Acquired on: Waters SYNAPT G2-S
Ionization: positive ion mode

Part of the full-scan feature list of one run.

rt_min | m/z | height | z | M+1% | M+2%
5.98 | 136.014 | 6.6e2 | - | - | -
5.98 | 252.158 | 5.4e2 | - | - | -
5.98 | 134.096 | 5.2e2 | - | - | -
5.98 | 192.068 | 5.2e2 | - | - | -
5.98 | 120.012 | 4.9e2 | - | - | -
5.98 | 307.065 | 4.8e2 | - | - | -
6.00 | 758.220 | 1.0e3 | - | - | -
6.00 | 238.074 | 9.4e2 | - | - | -
6.00 | 127.050 | 7.6e2 | - | - | -
6.00 | 832.237 | 6.6e2 | - | - | -
6.00 | 242.114 | 6.2e2 | - | - | -
6.00 | 158.117 | 5.7e2 | - | - | -
6.00 | 343.065 | 5.7e2 | - | - | -
6.02 | 200.011 | 1.5e3 | - | - | -
6.02 | 159.029 | 1.2e3 | - | - | -
6.02 | 144.045 | 9.6e2 | - | - | -
6.02 | 382.050 | 8.6e2 | - | - | -
6.02 | 759.221 | 8.5e2 | - | - | -
6.02 | 269.124 | 7.6e2 | - | - | -
6.02 | 286.159 | 6.5e2 | - | - | -
6.02 | 697.152 | 6.1e2 | - | - | -
6.02 | 833.240 | 6.1e2 | - | - | -
6.03 | 223.108 | 2.4e3 | 1 | 20 | 7
6.03 | 325.088 | 1.3e3 | - | - | -
6.03 | 684.201 | 1.2e3 | 1 | 68 | -
6.03 | 204.069 | 7.1e2 | - | - | -
6.03 | 159.076 | 6.6e2 | - | - | -
6.03 | 461.260 | 5.5e2 | - | - | -
6.05 | 240.095 | 1.9e3 | - | - | -
6.05 | 256.070 | 9.2e2 | - | - | -
6.05 | 760.219 | 7.4e2 | - | - | -
6.05 | 514.537 | 7.2e2 | - | - | -
6.05 | 265.154 | 7.0e2 | - | - | -
6.07 | 190.118 | 1.9e3 | - | - | -
6.07 | 628.183 | 5.2e2 | 1 | 31 | -
6.07 | 834.239 | 4.9e2 | 1 | 53 | -
6.08 | 155.081 | 1.3e3 | - | - | -
6.12 | 113.023 | 2.3e3 | - | - | -
6.12 | 311.037 | 1.1e3 | - | - | -
6.12 | 348.992 | 5.9e2 | - | - | -
